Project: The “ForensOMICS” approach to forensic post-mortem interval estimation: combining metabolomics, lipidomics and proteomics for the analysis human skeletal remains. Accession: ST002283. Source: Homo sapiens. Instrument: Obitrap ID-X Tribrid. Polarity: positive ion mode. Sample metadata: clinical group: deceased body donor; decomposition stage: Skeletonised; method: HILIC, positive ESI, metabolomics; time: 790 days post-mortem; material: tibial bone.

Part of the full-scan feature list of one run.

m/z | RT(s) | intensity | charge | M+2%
650.896 | 224 | 1.0e5 | - | -
660.985 | 224 | 1.0e5 | - | -
836.587 | 224 | 9.7e4 | - | -
259.049 | 224 | 9.5e4 | - | -
433.283 | 224 | 9.0e4 | - | -
115.075 | 224 | 8.6e4 | - | -
269.113 | 224 | 8.6e4 | - | -
175.120 | 224 | 8.1e4 | - | -
672.909 | 224 | 7.7e4 | 2 | -
568.478 | 224 | 7.2e4 | - | -
363.164 | 224 | 6.9e4 | - | -
372.224 | 224 | 6.5e4 | - | -
565.360 | 224 | 6.5e4 | - | -
314.170 | 225 | 1.8e5 | - | -
385.208 | 225 | 1.3e5 | - | -
694.421 | 225 | 1.0e5 | 2 | -
336.152 | 225 | 9.8e4 | - | -
843.582 | 225 | 9.6e4 | - | -
223.107 | 225 | 7.8e4 | - | -
310.137 | 225 | 7.2e4 | - | -
134.096 | 225 | 6.5e4 | - | -
135.091 | 225 | 1.6e5 | - | -
122.096 | 225 | 7.6e4 | - | -
105.070 | 226 | 2.1e5 | - | -
524.707 | 227 | 7.2e4 | - | -
262.116 | 227 | 7.0e4 | - | -
496.420 | 227 | 6.6e4 | - | -
535.399 | 228 | 3.2e5 | - | -
813.571 | 228 | 2.4e5 | - | -
616.457 | 228 | 2.3e5 | - | -
748.535 | 228 | 2.3e5 | - | -
835.584 | 228 | 1.9e5 | - | -
860.665 | 228 | 1.8e5 | - | -
594.444 | 228 | 1.8e5 | - | -
646.468 | 228 | 1.6e5 | - | -
643.405 | 228 | 1.5e5 | 2 | -
792.561 | 228 | 1.5e5 | - | -
799.556 | 228 | 1.5e5 | - | -
665.418 | 228 | 1.5e5 | - | -
608.384 | 228 | 1.5e5 | - | -
652.410 | 228 | 1.4e5 | 1 | -
227.102 | 228 | 1.2e5 | - | -
687.932 | 228 | 1.1e5 | - | -
249.084 | 228 | 1.1e5 | - | -
832.634 | 228 | 1.0e5 | - | -
217.097 | 228 | 1.0e5 | - | -
788.608 | 228 | 1.0e5 | 1 | -
667.308 | 228 | 9.9e4 | 1 | -
721.506 | 228 | 9.8e4 | 1 | -
760.461 | 228 | 9.5e4 | - | -
638.972 | 228 | 9.4e4 | - | -
433.206 | 228 | 9.2e4 | - | -
749.036 | 228 | 8.9e4 | - | -
533.340 | 228 | 8.4e4 | - | -
238.118 | 228 | 8.4e4 | - | -
731.959 | 228 | 7.8e4 | 2 | -
656.530 | 228 | 7.5e4 | - | -
616.959 | 228 | 7.4e4 | - | -
729.590 | 228 | 6.8e4 | - | -
469.276 | 228 | 6.7e4 | - | -
901.624 | 228 | 6.6e4 | - | -
738.447 | 228 | 6.6e4 | - | -
740.463 | 228 | 6.6e4 | - | -
512.415 | 228 | 6.5e4 | - | -
389.257 | 228 | 6.5e4 | - | -
369.250 | 228 | 1.9e5 | 1 | -
621.769 | 228 | 1.1e5 | - | -
797.997 | 228 | 8.9e4 | - | -
584.355 | 228 | 8.8e4 | - | -
599.880 | 228 | 8.0e4 | - | -
220.061 | 228 | 7.1e4 | - | -
804.487 | 228 | 6.5e4 | - | -
411.224 | 230 | 1.5e5 | - | -
186.123 | 230 | 1.4e5 | - | -
602.442 | 230 | 1.3e5 | - | -
257.113 | 230 | 1.1e5 | - | -
861.668 | 230 | 9.7e4 | - | -
373.172 | 230 | 8.3e4 | - | -
185.111 | 230 | 8.1e4 | - | -
288.253 | 230 | 7.3e4 | - | -
419.192 | 230 | 7.0e4 | - | -
214.118 | 230 | 6.7e4 | - | -
506.260 | 231 | 2.3e5 | 1 | -
229.118 | 231 | 2.0e5 | - | -
343.197 | 231 | 9.7e4 | - | -
470.260 | 231 | 7.6e4 | - | -
123.091 | 231 | 7.2e4 | - | -
242.149 | 231 | 6.8e4 | - | -
204.159 | 232 | 1.5e5 | - | -
142.097 | 232 | 1.1e5 | - | -
185.092 | 232 | 1.5e5 | - | -
353.182 | 232 | 1.4e5 | - | -
270.144 | 232 | 1.4e5 | - | -
113.107 | 232 | 1.1e5 | - | -
455.261 | 232 | 9.3e4 | - | -
371.193 | 232 | 7.6e4 | - | -
244.129 | 233 | 2.3e5 | - | -
334.222 | 233 | 1.4e5 | - | -
393.194 | 233 | 8.3e4 | - | -
243.133 | 233 | 7.3e4 | - | -
309.153 | 234 | 1.1e5 | - | -
287.171 | 234 | 8.4e4 | - | -
304.128 | 234 | 6.5e4 | - | -
145.097 | 235 | 3.5e5 | - | -
200.103 | 235 | 2.8e5 | - | -
183.076 | 235 | 2.7e5 | - | -
209.092 | 235 | 2.4e5 | - | -
181.097 | 235 | 1.2e5 | - | -
182.092 | 235 | 1.1e5 | - | -
343.137 | 235 | 9.9e4 | - | -
245.160 | 235 | 7.6e4 | - | -
414.321 | 235 | 6.3e4 | - | -
125.107 | 235 | 3.2e5 | - | -
173.460 | 236 | 1.8e5 | - | -
244.154 | 236 | 1.0e5 | - | -
155.081 | 236 | 8.6e4 | - | -
506.221 | 236 | 7.7e4 | - | -
174.087 | 236 | 2.6e5 | - | -
251.100 | 236 | 2.4e5 | - | -
284.123 | 236 | 1.6e5 | - | -
296.121 | 236 | 1.4e5 | - | -
389.251 | 236 | 6.5e4 | - | -
378.177 | 237 | 2.6e5 | 1 | -
344.193 | 237 | 2.6e5 | - | -
298.139 | 237 | 1.7e5 | - | -
256.129 | 237 | 1.7e5 | - | -
418.206 | 237 | 1.5e5 | - | -
320.121 | 237 | 1.4e5 | - | -
418.170 | 237 | 1.3e5 | - | -
255.112 | 237 | 1.3e5 | - | -
444.245 | 237 | 1.0e5 | - | -
457.240 | 237 | 9.8e4 | 1 | -
356.193 | 237 | 9.0e4 | - | -
496.339 | 237 | 8.0e4 | - | -
396.224 | 237 | 2.3e5 | 1 | -
159.076 | 238 | 2.3e5 | - | -
161.107 | 238 | 1.7e5 | - | -
300.191 | 238 | 1.5e5 | - | -
436.217 | 238 | 1.0e5 | - | -
341.182 | 238 | 9.8e4 | - | -
240.134 | 238 | 9.3e4 | - | -
822.071 | 238 | 8.5e4 | - | -
349.183 | 238 | 8.0e4 | - | -
429.245 | 238 | 7.6e4 | - | -
280.127 | 238 | 7.4e4 | - | -
426.198 | 238 | 6.4e4 | - | -
226.118 | 239 | 3.5e5 | - | -
228.134 | 239 | 3.0e5 | - | -
198.123 | 239 | 2.6e5 | - | -
709.444 | 239 | 1.6e5 | - | -
250.116 | 239 | 1.6e5 | - | -
140.053 | 239 | 1.1e5 | - | -
529.297 | 239 | 1.0e5 | - | -
220.105 | 239 | 1.0e5 | - | -
612.760 | 239 | 7.3e4 | - | -
369.213 | 239 | 7.3e4 | - | -
178.108 | 239 | 6.8e4 | - | -
266.111 | 240 | 3.2e5 | 1 | -
226.068 | 240 | 1.2e5 | - | -
524.371 | 240 | 1.1e5 | 1 | -
753.470 | 240 | 1.0e5 | - | -
797.497 | 240 | 8.9e4 | - | -
199.107 | 240 | 8.0e4 | - | -
568.734 | 240 | 7.9e4 | - | -
389.257 | 240 | 7.8e4 | - | -
498.299 | 240 | 7.0e4 | - | -
103.099 | 241 | 1.9e5 | - | -
567.026 | 241 | 1.4e5 | - | -
508.659 | 241 | 1.3e5 | - | -
241.097 | 241 | 1.2e5 | - | -
219.112 | 241 | 1.2e5 | - | -
731.457 | 241 | 1.1e5 | 1 | -
382.209 | 241 | 1.0e5 | - | -
478.974 | 241 | 9.3e4 | - | -
775.483 | 241 | 9.0e4 | 2 | -
359.192 | 241 | 8.3e4 | - | -
764.547 | 241 | 8.2e4 | - | -
521.335 | 241 | 7.7e4 | - | -
902.125 | 241 | 7.3e4 | - | -
337.148 | 241 | 6.9e4 | - | -
381.175 | 241 | 6.5e4 | - | -
607.762 | 242 | 7.6e4 | - | -
282.106 | 243 | 1.1e5 | - | -
260.124 | 243 | 6.5e4 | - | -
120.080 | 243 | 7.5e4 | - | -
203.139 | 244 | 3.5e5 | 1 | -
114.055 | 244 | 2.6e5 | - | -
555.313 | 244 | 1.1e5 | 1 | -
415.219 | 244 | 7.5e4 | - | -
158.024 | 244 | 1.7e5 | - | -
128.081 | 245 | 3.3e5 | 1 | -
153.063 | 246 | 2.5e5 | - | -
296.121 | 246 | 1.4e5 | - | -
159.535 | 246 | 1.1e5 | - | -
102.105 | 246 | 1.1e5 | - | -
141.113 | 246 | 8.5e4 | - | -
636.779 | 246 | 6.7e4 | - | -
173.459 | 246 | 2.9e5 | - | -
274.139 | 246 | 1.4e5 | - | -
143.081 | 246 | 1.0e5 | - | -
131.081 | 246 | 7.6e4 | - | -
119.016 | 246 | 6.8e4 | - | -
160.680 | 247 | 2.0e5 | - | -
144.113 | 247 | 2.0e5 | - | -
159.538 | 247 | 1.9e5 | - | -
332.127 | 247 | 8.6e4 | - | -
112.087 | 247 | 1.3e5 | - | -
160.130 | 248 | 1.3e5 | - | -
160.095 | 248 | 8.4e4 | - | -
173.461 | 249 | 2.2e5 | - | -
467.225 | 249 | 8.1e4 | - | -
300.155 | 250 | 3.3e5 | - | -
441.245 | 250 | 1.9e5 | 1 | -
328.197 | 250 | 1.5e5 | - | -
424.219 | 250 | 1.4e5 | - | -
384.224 | 250 | 1.3e5 | - | -
311.171 | 250 | 1.1e5 | - | -
150.058 | 250 | 1.1e5 | - | -
346.139 | 250 | 9.9e4 | - | -
363.165 | 250 | 9.6e4 | - | -
343.234 | 250 | 7.7e4 | - | -
428.250 | 250 | 7.3e4 | - | -
208.119 | 250 | 7.3e4 | - | -
514.334 | 250 | 7.1e4 | - | -
252.134 | 250 | 6.9e4 | - | -
170.092 | 250 | 6.7e4 | - | -
155.118 | 250 | 6.6e4 | - | -
133.031 | 251 | 1.8e5 | - | -
385.208 | 251 | 1.0e5 | - | -
201.123 | 252 | 3.1e5 | 1 | -
496.276 | 252 | 1.8e5 | - | -
275.102 | 252 | 6.8e4 | - | -
463.228 | 252 | 6.4e4 | - | -
669.324 | 253 | 2.4e5 | 1 | -
322.137 | 253 | 1.8e5 | - | -
582.037 | 253 | 1.3e5 | - | -
337.148 | 253 | 1.0e5 | - | -
141.102 | 253 | 6.3e4 | - | -
154.097 | 253 | 6.3e4 | - | -
792.060 | 255 | 3.3e5 | - | -
579.927 | 255 | 3.1e5 | - | -
243.133 | 255 | 3.0e5 | - | -
156.076 | 255 | 2.2e5 | - | -
535.901 | 255 | 2.1e5 | - | -
563.402 | 255 | 2.1e5 | 3 | -
770.549 | 255 | 2.0e5 | - | -
312.155 | 255 | 1.9e5 | - | -
329.181 | 255 | 1.6e5 | - | -
351.164 | 255 | 1.6e5 | - | -
948.718 | 255 | 1.6e5 | - | -
489.243 | 255 | 1.6e5 | 1 | -
139.047 | 255 | 1.5e5 | - | -
467.261 | 255 | 1.5e5 | - | -
300.201 | 255 | 1.4e5 | - | -
592.753 | 255 | 1.4e5 | - | -
158.128 | 255 | 1.3e5 | - | -
110.060 | 255 | 1.3e5 | - | -
265.115 | 255 | 1.2e5 | - | -
286.139 | 255 | 1.2e5 | - | -
356.193 | 255 | 1.2e5 | - | -
721.507 | 255 | 1.1e5 | 1 | -
325.148 | 255 | 1.1e5 | - | -
394.352 | 255 | 1.1e5 | - | -
183.112 | 255 | 1.0e5 | - | -
478.974 | 255 | 1.0e5 | - | -
157.060 | 255 | 9.6e4 | - | -
180.149 | 255 | 9.2e4 | - | -
902.125 | 255 | 9.1e4 | - | -
282.144 | 255 | 8.8e4 | - | -
423.275 | 255 | 8.8e4 | - | -
365.180 | 255 | 8.4e4 | - | -
345.231 | 255 | 7.9e4 | - | -
341.182 | 255 | 7.8e4 | - | -
448.219 | 255 | 7.8e4 | - | -
186.087 | 255 | 7.2e4 | - | -
452.395 | 255 | 7.1e4 | - | -
841.522 | 255 | 6.9e4 | - | -
408.368 | 255 | 6.6e4 | - | -
553.020 | 255 | 6.3e4 | - | -
203.139 | 255 | 1.9e5 | - | -
378.175 | 255 | 1.3e5 | - | -
315.166 | 255 | 8.5e4 | - | -
379.159 | 257 | 1.1e5 | - | -
238.118 | 257 | 6.6e4 | - | -
357.177 | 257 | 1.2e5 | - | -
158.092 | 257 | 9.9e4 | - | -
114.102 | 257 | 9.4e4 | - | -
455.261 | 257 | 8.5e4 | - | -
414.235 | 258 | 8.2e4 | - | -
240.095 | 259 | 9.2e4 | - | -
184.108 | 259 | 6.9e4 | - | -
252.095 | 260 | 1.6e5 | - | -
111.091 | 260 | 9.3e4 | - | -
462.232 | 260 | 9.0e4 | - | -
440.250 | 260 | 8.7e4 | - | -
436.217 | 260 | 8.6e4 | - | -
321.116 | 260 | 7.9e4 | - | -
361.148 | 260 | 6.9e4 | - | -
429.180 | 260 | 6.8e4 | - | -
532.239 | 261 | 8.6e4 | - | -
281.124 | 262 | 1.7e5 | - | -
118.122 | 263 | 3.3e5 | - | -
173.458 | 263 | 2.0e5 | - | -
252.109 | 263 | 1.4e5 | - | -
459.085 | 265 | 2.0e5 | 1 | 55
307.137 | 265 | 1.8e5 | - | -
762.532 | 265 | 8.1e4 | 1 | -
523.046 | 265 | 6.8e4 | - | -
156.113 | 265 | 6.4e4 | - | -
393.175 | 265 | 1.7e5 | 1 | -
296.043 | 265 | 8.5e4 | - | -
268.129 | 265 | 8.4e4 | - | -
238.043 | 265 | 6.5e4 | - | -
418.059 | 265 | 6.5e4 | - | -
371.193 | 266 | 3.5e5 | 1 | -
242.113 | 266 | 7.6e4 | - | -
238.058 | 266 | 1.0e5 | - | -
285.155 | 267 | 1.3e5 | - | -
879.610 | 267 | 1.0e5 | - | -
173.461 | 267 | 8.6e4 | - | -
183.076 | 268 | 3.0e5 | 1 | -
494.323 | 268 | 1.8e5 | 1 | -
456.245 | 268 | 1.6e5 | 1 | -
245.160 | 268 | 7.1e4 | - | -
286.176 | 268 | 1.6e5 | - | -
256.190 | 268 | 1.3e5 | - | -
155.081 | 268 | 9.1e4 | - | -
128.082 | 268 | 8.2e4 | - | -
508.239 | 268 | 7.5e4 | - | -
471.795 | 269 | 1.9e5 | - | -
197.092 | 271 | 1.5e5 | - | -
169.097 | 271 | 8.2e4 | - | -
342.213 | 271 | 3.3e5 | 1 | -
271.176 | 271 | 7.5e4 | - | -
309.095 | 271 | 6.7e4 | - | -
253.129 | 271 | 6.6e4 | - | -
316.197 | 272 | 1.4e5 | - | -
143.081 | 272 | 1.4e5 | - | -
523.335 | 272 | 1.4e5 | - | -
173.459 | 272 | 1.1e5 | - | -
534.386 | 272 | 9.0e4 | - | -
182.090 | 272 | 8.0e4 | - | -
256.129 | 272 | 6.9e4 | - | -
174.149 | 272 | 6.8e4 | - | -
289.237 | 272 | 6.3e4 | - | -
612.426 | 272 | 6.3e4 | - | -
329.181 | 272 | 1.8e5 | 1 | -
203.139 | 272 | 1.4e5 | - | -
329.193 | 272 | 1.4e5 | - | -
194.117 | 272 | 1.1e5 | - | -
302.196 | 272 | 1.0e5 | - | -
539.048 | 272 | 8.6e4 | 3 | -
482.360 | 272 | 6.7e4 | - | -
721.506 | 273 | 9.9e4 | 1 | -
511.326 | 273 | 8.3e4 | - | -
213.171 | 273 | 6.8e4 | - | -
494.811 | 273 | 2.9e5 | - | -
471.795 | 273 | 1.6e5 | - | -
345.176 | 273 | 9.2e4 | - | -
251.185 | 273 | 6.8e4 | - | -
195.160 | 274 | 3.2e5 | 1 | -
339.166 | 274 | 2.3e5 | - | -
778.045 | 274 | 1.9e5 | - | -
351.164 | 274 | 1.5e5 | - | -
857.597 | 274 | 1.4e5 | - | -
550.418 | 274 | 1.3e5 | - | -
528.405 | 274 | 1.3e5 | - | -
800.057 | 274 | 1.3e5 | 2 | -
173.461 | 274 | 1.3e5 | - | -
775.484 | 274 | 1.2e5 | 2 | -
453.245 | 274 | 8.6e4 | - | -
616.959 | 274 | 8.5e4 | - | -
479.309 | 274 | 7.9e4 | - | -
455.261 | 274 | 7.6e4 | - | -
112.087 | 274 | 7.2e4 | - | -
923.636 | 274 | 7.1e4 | 1 | -
312.155 | 275 | 8.5e4 | - | -
249.123 | 275 | 7.4e4 | - | -
144.113 | 277 | 2.7e5 | - | -
508.659 | 277 | 1.1e5 | - | -
244.129 | 278 | 1.8e5 | - | -
281.122 | 278 | 1.0e5 | - | -
126.066 | 278 | 8.4e4 | - | -
463.227 | 278 | 6.6e4 | - | -
422.201 | 278 | 2.4e5 | 1 | -
397.208 | 278 | 2.1e5 | - | -
138.066 | 278 | 1.9e5 | - | -
266.111 | 278 | 1.9e5 | - | -
419.190 | 278 | 1.9e5 | 1 | -
572.431 | 278 | 1.5e5 | - | -
400.219 | 278 | 1.2e5 | - | -
307.137 | 278 | 1.1e5 | - | -
361.148 | 278 | 8.5e4 | - | -
314.114 | 278 | 7.9e4 | - | -
880.614 | 278 | 7.3e4 | - | -
383.193 | 278 | 7.0e4 | - | -
524.708 | 278 | 6.9e4 | - | -
866.097 | 278 | 6.9e4 | - | -
607.763 | 278 | 6.6e4 | - | -
467.301 | 278 | 6.4e4 | - | -
